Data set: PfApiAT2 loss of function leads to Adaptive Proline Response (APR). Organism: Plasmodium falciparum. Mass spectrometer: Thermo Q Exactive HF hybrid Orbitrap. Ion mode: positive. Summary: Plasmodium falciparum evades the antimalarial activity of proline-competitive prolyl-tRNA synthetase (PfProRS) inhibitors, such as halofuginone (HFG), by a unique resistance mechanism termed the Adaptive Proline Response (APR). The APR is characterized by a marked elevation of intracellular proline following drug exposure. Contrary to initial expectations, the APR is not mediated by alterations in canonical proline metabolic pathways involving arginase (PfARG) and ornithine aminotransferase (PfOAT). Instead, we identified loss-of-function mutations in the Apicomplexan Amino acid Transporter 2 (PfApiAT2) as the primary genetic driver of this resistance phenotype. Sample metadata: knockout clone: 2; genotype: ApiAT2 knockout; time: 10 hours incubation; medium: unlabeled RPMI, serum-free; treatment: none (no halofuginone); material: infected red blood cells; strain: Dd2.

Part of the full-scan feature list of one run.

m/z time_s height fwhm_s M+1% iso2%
167.106 124 1.6e6 12 - -
200.164 124 1.6e6 3 14 -
375.154 124 1.4e6 2 24 -
293.195 124 1.3e6 2 14 16
161.132 124 1.2e6 2 - -
306.242 124 1.2e6 2 - -
154.086 124 9.2e5 3 - -
494.191 124 8.5e5 3 - -
370.331 124 8.4e5 2 - -
133.101 124 8.1e5 2 - -
151.148 124 7.2e5 2 - -
268.227 124 6.9e5 2 - -
111.081 124 6.2e5 3 - -
613.265 124 5.4e5 2 50 -
363.310 124 5.2e5 2 - -
389.170 124 5.2e5 2 - -
81.070 124 5.2e5 3 - -
129.091 124 5.1e5 2 - -
389.134 124 4.9e5 5 - -
109.065 124 4.8e5 8 - -
135.117 124 4.5e5 2 - -
496.207 124 4.3e5 2 - -
147.117 124 4.3e5 3 - -
229.193 124 4.3e5 2 - -
194.081 124 4.1e5 3 - -
540.234 124 4.1e5 2 - -
155.046 124 4.1e5 2 - -
645.290 124 3.8e5 2 - -
182.154 124 3.7e5 2 - -
480.176 124 3.6e5 2 - -
458.347 124 3.6e5 2 - -
258.206 124 3.6e5 2 - -
373.139 124 3.5e5 3 - -
97.101 124 3.3e5 3 - -
249.148 124 3.2e5 7 - -
240.086 124 3.1e5 3 - -
407.144 124 3.1e5 2 - -
235.169 124 3.1e5 8 - -
482.228 124 3.0e5 2 - -
182.081 124 3.0e5 2 - -
443.169 124 2.9e5 2 - -
540.446 124 2.9e5 2 - -
310.222 124 2.9e5 2 - -
494.227 124 2.8e5 2 - -
347.123 124 2.7e5 4 - -
282.205 124 2.6e5 2 - -
308.294 124 2.6e5 3 - -
137.132 124 2.6e5 2 - -
431.206 124 3.9e6 2 30 4
181.026 124 3.2e6 2 7 -
448.232 124 2.9e6 2 30 -
109.101 124 1.9e6 2 - -
198.076 124 1.7e6 3 13 -
377.170 124 1.6e6 2 23 -
163.133 124 1.6e6 186 11 22
345.144 124 1.5e6 3 20 -
212.092 124 1.4e6 4 16 -
254.211 124 1.4e6 2 16 -
391.149 124 1.3e6 2 24 -
183.078 124 1.3e6 2 - -
361.138 124 1.2e6 2 19 -
198.052 124 1.1e6 2 - -
95.086 124 1.1e6 3 - -
329.149 124 9.8e5 2 - -
313.118 124 9.5e5 2 - -
347.159 124 9.5e5 3 21 -
350.305 124 9.3e5 3 26 -
229.180 124 9.2e5 2 - -
198.149 124 8.2e5 2 - -
558.244 124 7.8e5 2 29 -
172.169 124 7.8e5 2 - -
353.047 124 7.7e5 2 - -
407.180 124 7.2e5 2 - -
272.221 124 7.0e5 2 - -
240.195 124 6.7e5 2 - -
186.149 124 6.6e5 3 - -
215.164 124 5.9e5 2 - -
476.263 124 5.9e5 2 - -
258.097 124 5.8e5 2 - -
377.044 124 5.6e5 2 - -
526.431 124 5.4e5 2 - -
419.351 124 5.4e5 3 - -
526.218 124 5.4e5 2 - -
413.195 124 5.2e5 2 - -
317.112 124 5.0e5 3 - -
230.102 124 4.8e5 6 - -
453.368 124 4.8e5 2 - -
183.138 124 4.3e5 3 - -
377.134 124 4.2e5 2 - -
195.138 124 3.9e5 9 - -
217.162 124 3.9e5 2 - -
361.175 124 3.6e5 2 - -
283.117 124 3.5e5 2 - -
512.202 124 3.4e5 2 - -
363.154 124 3.3e5 3 - -
767.374 124 3.2e5 2 - -
528.234 124 3.1e5 2 - -
99.080 124 2.9e5 3 - -
302.102 124 2.8e5 2 - -
427.174 124 2.7e5 2 - -
401.159 124 2.7e5 3 - -
333.144 124 2.8e6 2 21 -
147.931 124 1.4e6 2 - -
212.164 124 1.4e6 2 - -
155.106 124 1.4e6 3 - -
326.305 124 1.3e6 3 20 -
149.931 124 1.3e6 2 - -
424.362 124 1.3e6 2 22 -
438.378 124 1.2e6 2 24 -
468.389 124 1.2e6 2 26 -
488.358 124 1.2e6 2 24 -
444.331 124 1.0e6 2 29 -
172.133 124 8.7e5 3 - -
153.091 124 8.1e5 6 - -
115.076 124 7.9e5 4 - -
482.405 124 7.9e5 2 - -
532.384 124 7.8e5 2 41 -
397.382 124 7.4e5 2 32 -
437.373 124 7.0e5 2 - -
359.123 124 6.8e5 3 - -
512.415 124 6.8e5 2 30 -
312.253 124 6.3e5 2 - -
190.957 124 6.3e5 2 - -
452.394 124 6.2e5 2 - -
151.111 124 5.8e5 3 - -
273.253 124 5.2e5 3 - -
123.117 124 5.1e5 3 - -
283.144 124 4.7e5 2 - -
125.096 124 4.7e5 7 - -
230.175 124 4.7e5 3 - -
496.420 124 4.6e5 2 - -
149.132 124 4.2e5 3 - -
752.398 124 3.6e5 3 53 -
283.153 124 3.5e5 6 - -
576.410 124 3.5e5 2 - -
283.107 124 3.4e5 2 - -
319.128 124 3.4e5 3 - -
184.169 124 3.2e5 2 - -
372.346 124 3.1e5 2 - -
173.165 124 3.0e5 2 - -
245.174 124 2.9e5 2 - -
83.085 124 2.9e5 3 - -
153.054 124 2.9e5 2 - -
165.164 124 2.9e5 3 - -
502.373 124 2.8e5 2 - -
183.174 124 2.7e5 3 - -
242.211 124 3.7e6 3 14 -
328.320 124 3.5e6 2 24 -
216.195 124 3.3e6 3 15 -
300.289 124 1.8e6 2 17 -
251.164 124 1.7e6 4 14 -
385.346 124 9.5e5 2 36 -
401.341 124 9.0e5 5 28 -
209.117 124 8.6e5 4 - -
188.957 124 7.2e5 2 - -
181.158 124 6.2e5 2 - -
169.122 124 6.0e5 3 - -
602.522 124 5.7e5 2 - -
184.133 124 5.7e5 3 - -
210.185 124 4.2e5 2 - -
575.502 124 4.1e5 3 55 -
163.148 124 3.9e5 2 - -
151.075 124 3.8e5 8 - -
625.518 124 3.8e5 3 - -
700.571 124 3.5e5 2 - -
199.169 124 3.0e5 3 - -
600.506 124 2.9e5 2 - -
626.520 124 2.9e5 2 - -
180.174 124 2.6e5 2 - -
207.159 125 1.8e6 9 15 -
603.534 125 1.0e6 3 - -
85.065 125 7.6e5 3 - -
227.212 125 6.0e5 2 - -
104.107 125 4.4e5 6 - -
186.212 125 3.9e5 2 - -
314.305 125 3.8e5 2 - -
229.143 125 3.5e5 4 - -
89.060 125 2.9e5 20 - -
269.174 125 2.7e5 11 - -
520.509 125 2.6e5 4 44 -
170.117 125 5.0e5 4 - -
73.065 125 4.4e5 3 - -
601.519 125 9.7e5 3 - -
599.503 125 7.8e5 3 - -
339.288 125 1.7e6 17 - -
230.140 125 1.4e6 13 15 -
313.273 125 1.2e6 7 20 -
118.065 125 9.3e5 8 - -
728.168 125 7.1e5 3 39 28
341.304 125 5.5e5 14 23 -
190.086 125 5.5e5 13 - -
634.539 125 4.8e5 6 46 -
660.555 125 4.6e5 8 51 -
604.538 125 4.2e5 3 - -
550.628 125 3.8e5 6 - -
337.273 125 3.5e5 7 - -
605.549 125 3.2e5 6 - -
641.590 125 3.2e5 5 - -
577.518 126 7.6e5 6 39 -
637.304 126 2.7e5 4 - -
159.030 126 4.0e5 12 - -
638.571 127 1.3e6 19 48 -
612.555 127 1.2e6 20 42 -
636.555 127 8.1e5 7 50 -
640.586 127 6.5e5 22 - -
340.292 127 4.2e5 17 - -
146.081 127 3.0e5 17 - -
610.539 127 4.7e5 7 46 -
130.159 127 1.8e6 9 - -
662.571 127 3.5e5 5 45 -
166.097 127 2.6e5 17 - -
208.060 128 3.3e5 19 - -
124.087 128 2.9e6 3 - -
202.216 129 3.2e6 8 13 -
284.331 129 9.9e5 9 - -
80.948 129 3.5e5 14 - -
140.070 129 3.1e5 3 - -
131.107 129 3.4e5 5 - -
200.092 129 2.8e5 4 - -
211.063 130 3.4e5 5 - -
336.316 130 1.9e6 7 8 -
340.046 130 3.1e5 11 - -
187.218 130 2.6e5 2 - -
446.053 130 2.6e5 7 - -
118.065 131 7.7e5 37 - -
338.049 132 3.2e5 11 - -
124.087 133 3.9e6 4 - -
265.003 135 6.4e5 27 - -
158.027 136 3.5e6 1 - -
102.128 136 1.4e6 23 7 -
158.027 137 3.4e6 1 - -
250.987 137 2.0e6 42 - -
75.100 137 2.7e5 18 - -
296.045 137 2.7e5 12 - -
158.027 138 3.3e6 3 - -
460.269 139 1.1e6 13 - -
488.300 140 3.3e5 11 - -
461.272 141 3.2e5 13 - -
158.027 141 2.9e6 1 - -
431.206 141 2.8e5 9 32 -
476.264 141 2.6e5 7 - -
125.090 143 3.6e5 52 - -
158.154 143 3.8e5 14 - -
336.325 143 2.7e5 9 - -
256.227 144 9.8e5 6 15 -
315.133 144 6.0e5 8 19 -
244.081 145 5.9e5 7 12 -
254.211 145 2.8e5 4 17 -
250.177 145 8.3e5 3 - -
631.194 145 2.6e5 17 - -
273.253 145 9.7e5 4 17 -
211.169 146 3.6e6 3 15 -
193.159 146 3.4e6 3 13 -
158.027 146 3.3e6 4 - -
175.148 146 1.7e6 3 12 -
328.320 146 5.2e5 3 26 -
95.086 146 4.3e5 5 - -
151.148 146 2.7e5 4 - -
229.180 146 3.0e5 4 - -
197.153 146 1.4e6 3 12 -
109.101 146 4.9e5 18 - -
236.162 146 2.7e5 3 - -
345.144 146 2.6e5 7 28 -
179.143 146 1.1e6 3 12 -
161.132 146 6.3e5 3 16 -
300.289 146 4.7e5 2 23 -
73.065 146 4.2e5 6 - -
377.170 146 4.2e5 5 29 -
215.164 146 3.3e5 3 - -
289.248 146 3.1e5 3 - -
359.123 146 2.9e5 5 22 -
209.153 146 2.6e5 3 - -
224.092 147 3.4e5 5 - -
207.159 147 2.1e6 6 - -
200.164 147 1.1e6 4 13 -
131.107 147 3.1e5 7 - -
230.175 147 2.6e5 4 - -
301.118 148 2.9e6 10 18 -
212.164 148 7.8e5 4 13 -
333.144 148 1.3e6 10 18 -
208.162 148 2.6e5 6 - -
158.027 148 3.7e6 2 - -
186.149 149 5.1e5 7 - -
424.362 149 3.3e5 9 26 -
242.211 149 5.3e5 10 - -
212.092 149 5.1e5 15 14 28
198.149 150 4.4e5 6 - -
666.131 151 3.1e5 13 - -
158.027 151 3.3e6 3 - -
102.091 151 4.0e5 9 - -
697.209 152 1.6e6 10 - -
667.184 152 3.8e5 8 - -
172.133 152 1.4e6 14 - -
698.213 153 7.2e5 10 - -
654.149 153 6.3e5 9 - -
671.176 153 1.8e6 9 - -
653.157 153 6.6e5 9 - -
674.133 153 4.9e5 9 40 47
614.180 154 1.0e6 9 - -
705.136 154 2.6e5 14 - -
703.139 154 3.9e5 14 - -
655.153 154 2.7e5 8 25 -
652.153 154 1.9e6 9 - -
158.027 154 3.4e6 2 - -
672.179 154 7.6e5 8 21 -
155.106 154 6.7e5 14 - -
699.207 154 6.0e5 10 - -
615.184 154 3.8e5 9 - -
130.159 155 6.0e5 6 12 -
251.164 155 4.4e5 16 - -
686.113 155 2.6e5 13 - -
158.027 156 3.3e6 3 - -
108.081 156 4.7e5 33 10 -
190.086 156 3.2e5 9 - -
660.555 158 4.1e5 1 - -
634.539 158 3.5e5 1 - -
603.534 158 2.7e5 1 32 -
650.136 158 6.9e5 13 - -
570.170 159 3.1e5 9 45 -
158.027 159 3.7e6 3 - -
216.195 160 2.7e6 11 - -
200.092 161 4.8e5 14 - -
251.185 161 1.2e6 16 - -
361.139 161 7.1e5 21 - -
258.097 161 4.2e5 18 - -
217.199 161 3.8e5 11 - -
179.128 161 3.7e5 14 - -
273.167 161 2.7e5 15 - -
158.027 162 3.4e6 2 - -
108.081 162 5.9e5 5 - -
186.218 162 5.0e5 2 - -
181.158 162 2.9e5 12 - -
684.197 162 2.8e5 10 - -
630.191 163 2.0e6 9 41 -
391.149 163 4.2e5 28 27 -
683.194 163 7.1e5 10 - -
158.027 163 3.5e6 3 - -
170.117 163 8.6e5 14 11 -
199.060 163 3.7e5 14 - -
130.159 165 6.7e5 14 - -
108.081 166 7.0e5 2 - -
193.143 166 5.4e5 16 - -
117.091 166 2.9e5 14 - -
355.063 167 2.4e6 11 21 -
118.065 169 6.2e5 5 - -
214.085 169 3.8e5 6 - -
334.302 169 2.6e5 5 - -
192.051 170 3.2e5 4 - -
697.209 171 2.6e6 7 41 34
674.133 171 9.1e5 6 41 32
633.174 171 7.4e5 28 - -
685.171 171 6.1e5 3 47 31
74.352 171 1.0e6 2 - -
72.460 171 2.9e5 2 - -
650.158 173 6.9e5 19 - -
158.027 173 3.9e6 30 - -
667.184 174 2.2e6 24 38 -
74.352 174 1.6e6 4 - -
74.463 174 6.0e5 4 - -
74.351 174 5.3e5 4 - -
74.574 174 4.5e5 14 - -
72.460 174 4.5e5 5 - -
214.085 174 4.3e5 7 - -
118.065 174 6.0e5 3 - -
657.202 174 5.1e5 16 46 -
74.463 175 5.3e5 3 - -
118.065 176 5.2e5 2 - -
74.096 177 9.7e5 2 - -
118.065 178 5.9e5 4 - -
72.460 178 4.0e5 2 - -
74.096 179 1.0e6 2 - -
74.463 179 5.7e5 2 - -
74.352 180 1.7e6 2 - -
616.155 180 8.9e5 5 - -
74.463 180 6.2e5 2 - -
665.168 180 3.4e5 13 - -
214.085 181 4.3e5 7 - -
74.463 183 4.8e5 2 - -
74.096 183 1.0e6 5 - -
72.460 184 3.4e5 2 - -
118.065 185 5.6e5 6 - -
74.463 187 4.4e5 4 - -
118.065 188 5.8e5 3 - -
165.112 188 3.2e5 18 - -
668.146 188 1.0e6 29 - -
74.463 188 5.5e5 4 - -
74.574 188 4.1e5 11 - -
72.460 188 3.9e5 3 - -
74.574 190 2.6e5 6 - -
616.217 191 2.6e5 4 - -
72.460 191 2.8e5 2 - -
688.110 191 2.6e5 12 40 -
108.081 192 8.5e5 9 - -
704.142 192 2.9e5 8 - -
675.136 193 4.2e5 10 - -
631.161 193 2.6e5 12 - -
113.035 193 7.8e5 3 - -
676.131 193 2.9e5 12 52 -
74.096 193 1.7e6 2 - -
650.135 193 1.1e6 9 - -
